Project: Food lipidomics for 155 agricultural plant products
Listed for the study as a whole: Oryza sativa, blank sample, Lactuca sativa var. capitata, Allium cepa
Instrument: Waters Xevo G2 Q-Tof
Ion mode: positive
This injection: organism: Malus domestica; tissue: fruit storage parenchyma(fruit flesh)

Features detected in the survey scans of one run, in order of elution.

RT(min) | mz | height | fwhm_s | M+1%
6.26 | 1075.814 | 2.6e2 | 2 | -
6.26 | 858.721 | 6.9e2 | 2 | -
6.26 | 767.642 | 2.5e2 | 3 | -
6.26 | 716.529 | 2.1e2 | 2 | -
6.26 | 155.115 | 2.1e2 | 3 | -
6.26 | 749.606 | 6.9e2 | 4 | -
6.26 | 151.125 | 4.7e2 | 3 | -
6.26 | 1079.771 | 4.0e2 | 4 | -
6.26 | 419.318 | 3.7e2 | 2 | -
6.26 | 863.673 | 3.0e2 | 4 | -
6.27 | 1079.747 | 5.0e2 | 2 | 63
6.27 | 859.713 | 4.9e2 | 3 | -
6.27 | 864.656 | 5.4e2 | 2 | -
6.27 | 714.518 | 3.1e2 | 5 | -
6.27 | 1076.826 | 2.2e2 | 3 | -
6.27 | 114.094 | 2.1e2 | 1 | -
6.28 | 864.676 | 5.1e2 | 2 | -
6.28 | 111.092 | 4.0e2 | 1 | -
6.28 | 553.447 | 3.6e2 | 4 | -
6.28 | 338.344 | 3.3e2 | 3 | -
6.28 | 156.140 | 3.1e2 | 2 | -
6.28 | 808.668 | 2.5e2 | 3 | -
6.28 | 169.138 | 5.1e2 | 2 | -
6.28 | 139.123 | 3.1e2 | 5 | -
6.28 | 155.121 | 2.6e2 | 2 | -
6.29 | 858.706 | 6.4e2 | 4 | -
6.29 | 844.671 | 6.2e2 | 2 | -
6.29 | 427.376 | 3.9e2 | 5 | -
6.29 | 856.665 | 4.9e2 | 2 | -
6.29 | 769.642 | 4.6e2 | 2 | -
6.29 | 815.646 | 3.9e2 | 2 | -
6.29 | 865.656 | 3.6e2 | 5 | -
6.29 | 171.139 | 2.2e2 | 3 | -
6.30 | 142.125 | 5.8e2 | 4 | -
6.30 | 758.560 | 4.7e2 | 2 | -
6.30 | 680.625 | 2.6e2 | 2 | -
6.30 | 857.658 | 2.1e2 | 3 | -
6.30 | 814.628 | 2.0e2 | 2 | -
6.31 | 786.609 | 2.5e2 | 3 | -
6.31 | 517.309 | 2.1e2 | 2 | -
6.31 | 450.361 | 2.0e2 | 4 | -
6.32 | 872.583 | 7.3e2 | 1 | -
6.32 | 171.151 | 5.4e2 | 3 | -
6.32 | 844.696 | 2.7e2 | 2 | -
6.32 | 338.338 | 3.6e2 | 4 | -
6.32 | 553.434 | 3.1e2 | 2 | -
6.32 | 872.727 | 2.9e2 | 2 | -
6.33 | 170.121 | 2.3e2 | 2 | -
6.33 | 714.507 | 4.1e2 | 5 | -
6.33 | 783.556 | 3.0e2 | 1 | -
6.34 | 782.562 | 5.7e2 | 4 | 41
6.34 | 552.442 | 4.5e2 | 2 | -
6.34 | 142.121 | 4.5e2 | 2 | -
6.34 | 710.478 | 3.5e2 | 2 | -
6.34 | 183.156 | 2.9e2 | 2 | -
6.35 | 898.703 | 5.3e2 | 4 | -
6.35 | 786.600 | 3.3e2 | 3 | -
6.35 | 207.158 | 3.1e2 | 3 | -
6.36 | 129.101 | 5.7e2 | 2 | -
6.36 | 607.552 | 2.6e2 | 3 | -
6.36 | 125.112 | 2.5e2 | 1 | -
6.36 | 139.126 | 2.3e2 | 5 | -
6.36 | 856.669 | 3.7e2 | 2 | 77
6.36 | 519.294 | 2.6e2 | 2 | -
6.36 | 228.195 | 2.4e2 | 2 | -
6.36 | 114.091 | 3.3e2 | 2 | -
6.36 | 301.213 | 2.7e2 | 3 | -
6.37 | 183.150 | 4.5e2 | 4 | -
6.37 | 392.292 | 4.3e2 | 4 | -
6.37 | 129.106 | 3.0e2 | 2 | -
6.37 | 301.221 | 2.6e2 | 2 | -
6.37 | 436.345 | 2.0e2 | 3 | -
6.37 | 1075.811 | 4.0e2 | 1 | -
6.38 | 553.442 | 4.6e2 | 3 | -
6.38 | 156.136 | 3.3e2 | 3 | -
6.38 | 828.643 | 2.1e2 | 2 | -
6.38 | 165.090 | 4.4e2 | 2 | -
6.38 | 139.118 | 3.6e2 | 1 | -
6.38 | 552.430 | 3.1e2 | 1 | -
6.38 | 1074.799 | 2.9e2 | 3 | -
6.38 | 219.176 | 2.5e2 | 2 | -
6.39 | 169.138 | 5.0e2 | 3 | -
6.39 | 839.653 | 4.9e2 | 3 | -
6.39 | 898.682 | 3.6e2 | 4 | -
6.39 | 151.121 | 3.3e2 | 4 | -
6.39 | 155.119 | 3.2e2 | 3 | -
6.39 | 872.708 | 2.7e2 | 4 | -
6.39 | 137.111 | 2.7e2 | 2 | -
6.39 | 151.125 | 3.5e2 | 5 | -
6.39 | 137.106 | 2.7e2 | 2 | -
6.39 | 857.690 | 2.5e2 | 3 | -
6.39 | 858.681 | 2.3e2 | 1 | -
6.40 | 149.024 | 6.5e2 | 9 | -
6.40 | 872.574 | 2.7e2 | 2 | -
6.40 | 450.364 | 3.8e2 | 1 | -
6.40 | 716.517 | 2.3e2 | 2 | -
6.41 | 128.110 | 5.8e2 | 3 | -
6.41 | 1030.752 | 4.0e2 | 2 | -
6.41 | 864.658 | 3.5e2 | 2 | -
6.41 | 782.536 | 2.1e2 | 2 | -
6.41 | 1026.810 | 4.7e2 | 3 | 43
6.42 | 338.342 | 3.5e2 | 6 | -
6.42 | 553.434 | 3.6e2 | 5 | -
6.42 | 301.215 | 3.5e2 | 2 | -
6.42 | 884.730 | 3.2e2 | 2 | -
6.42 | 871.575 | 3.1e2 | 4 | -
6.42 | 814.615 | 2.5e2 | 2 | -
6.42 | 835.255 | 4.3e2 | 2 | -
6.43 | 1029.767 | 7.0e2 | 2 | -
6.43 | 912.749 | 3.7e2 | 4 | -
6.43 | 838.661 | 2.8e2 | 2 | -
6.44 | 835.239 | 4.2e2 | 2 | -
6.44 | 688.499 | 3.8e2 | 4 | -
6.44 | 1075.832 | 3.0e2 | 1 | -
6.45 | 698.647 | 3.2e2 | 1 | -
6.45 | 450.355 | 2.9e2 | 1 | -
6.45 | 149.033 | 2.4e2 | 2 | -
6.45 | 647.463 | 5.8e2 | 2 | -
6.45 | 913.769 | 3.6e2 | 2 | -
6.45 | 209.083 | 2.5e2 | 3 | -
6.45 | 840.646 | 2.0e2 | 3 | -
6.46 | 755.351 | 2.9e2 | 4 | -
6.46 | 871.589 | 2.7e2 | 2 | -
6.46 | 392.282 | 2.5e2 | 3 | -
6.46 | 783.568 | 2.5e2 | 2 | -
6.46 | 158.155 | 2.1e2 | 5 | -
6.46 | 843.656 | 6.3e2 | 6 | -
6.46 | 714.511 | 3.8e2 | 5 | -
6.46 | 392.288 | 4.6e2 | 6 | 22
6.46 | 815.637 | 2.3e2 | 3 | -
6.47 | 125.108 | 4.1e2 | 4 | -
6.47 | 142.126 | 2.9e2 | 1 | -
6.47 | 842.613 | 2.6e2 | 2 | -
6.47 | 128.107 | 6.5e2 | 3 | -
6.47 | 219.175 | 2.2e2 | 5 | -
6.48 | 426.373 | 3.8e2 | 2 | -
6.48 | 139.125 | 3.3e2 | 6 | -
6.48 | 857.681 | 3.2e2 | 3 | 37
6.48 | 865.661 | 3.1e2 | 3 | -
6.48 | 710.474 | 2.3e2 | 2 | -
6.49 | 843.642 | 6.9e2 | 1 | -
6.49 | 552.418 | 4.2e2 | 1 | -
6.49 | 782.540 | 7.5e2 | 3 | -
6.49 | 149.936 | 6.5e2 | 1 | -
6.49 | 167.033 | 4.8e2 | 3 | -
6.49 | 170.124 | 4.5e2 | 3 | -
6.49 | 871.572 | 3.2e2 | 3 | -
6.49 | 758.586 | 3.1e2 | 5 | -
6.49 | 884.692 | 2.9e2 | 4 | -
6.49 | 301.223 | 2.8e2 | 3 | -
6.50 | 338.342 | 4.9e2 | 1 | -
6.50 | 715.508 | 2.3e2 | 5 | -
6.51 | 151.123 | 4.8e2 | 5 | -
6.51 | 171.143 | 4.1e2 | 2 | -
6.51 | 426.391 | 3.1e2 | 2 | -
6.51 | 714.476 | 2.1e2 | 2 | -
6.51 | 871.693 | 6.9e2 | 3 | -
6.51 | 870.703 | 6.1e2 | 2 | -
6.51 | 301.200 | 2.5e2 | 3 | -
6.51 | 724.656 | 4.0e2 | 3 | -
6.51 | 137.109 | 3.7e2 | 2 | -
6.52 | 844.664 | 3.4e2 | 3 | -
6.52 | 156.141 | 3.1e2 | 2 | -
6.52 | 884.718 | 2.2e2 | 2 | -
6.52 | 772.277 | 7.3e2 | 3 | -
6.52 | 129.105 | 4.4e2 | 3 | -
6.52 | 450.350 | 2.3e2 | 2 | -
6.53 | 199.171 | 3.6e2 | 4 | -
6.53 | 688.473 | 2.7e2 | 3 | -
6.53 | 856.671 | 6.4e2 | 2 | -
6.53 | 708.637 | 4.6e2 | 2 | -
6.53 | 693.438 | 2.8e2 | 2 | -
6.54 | 737.683 | 2.5e2 | 2 | -
6.54 | 766.709 | 2.3e2 | 2 | -
6.54 | 1051.810 | 3.7e2 | 2 | -
6.54 | 553.435 | 3.3e2 | 2 | -
6.54 | 301.218 | 3.1e2 | 4 | -
6.54 | 149.020 | 7.5e2 | 2 | -
6.54 | 750.614 | 2.6e2 | 3 | -
6.54 | 371.319 | 2.4e2 | 3 | -
6.55 | 338.342 | 3.5e2 | 2 | -
6.55 | 207.163 | 2.5e2 | 2 | -
6.55 | 114.090 | 2.1e2 | 5 | -
6.55 | 427.377 | 4.9e2 | 4 | -
6.55 | 774.262 | 3.7e2 | 2 | -
6.56 | 125.106 | 2.9e2 | 3 | -
6.56 | 155.124 | 2.4e2 | 3 | -
6.56 | 759.584 | 2.3e2 | 2 | -
6.56 | 872.571 | 2.5e2 | 2 | -
6.57 | 1050.803 | 3.7e2 | 1 | -
6.57 | 690.505 | 2.4e2 | 4 | -
6.57 | 842.644 | 5.2e2 | 2 | -
6.57 | 128.108 | 6.0e2 | 7 | -
6.57 | 158.157 | 4.9e2 | 2 | -
6.57 | 843.658 | 4.5e2 | 3 | 49
6.57 | 165.141 | 2.7e2 | 2 | -
6.58 | 171.150 | 6.3e2 | 5 | -
6.58 | 139.125 | 3.2e2 | 3 | -
6.58 | 338.336 | 3.1e2 | 2 | -
6.58 | 129.108 | 2.1e2 | 5 | -
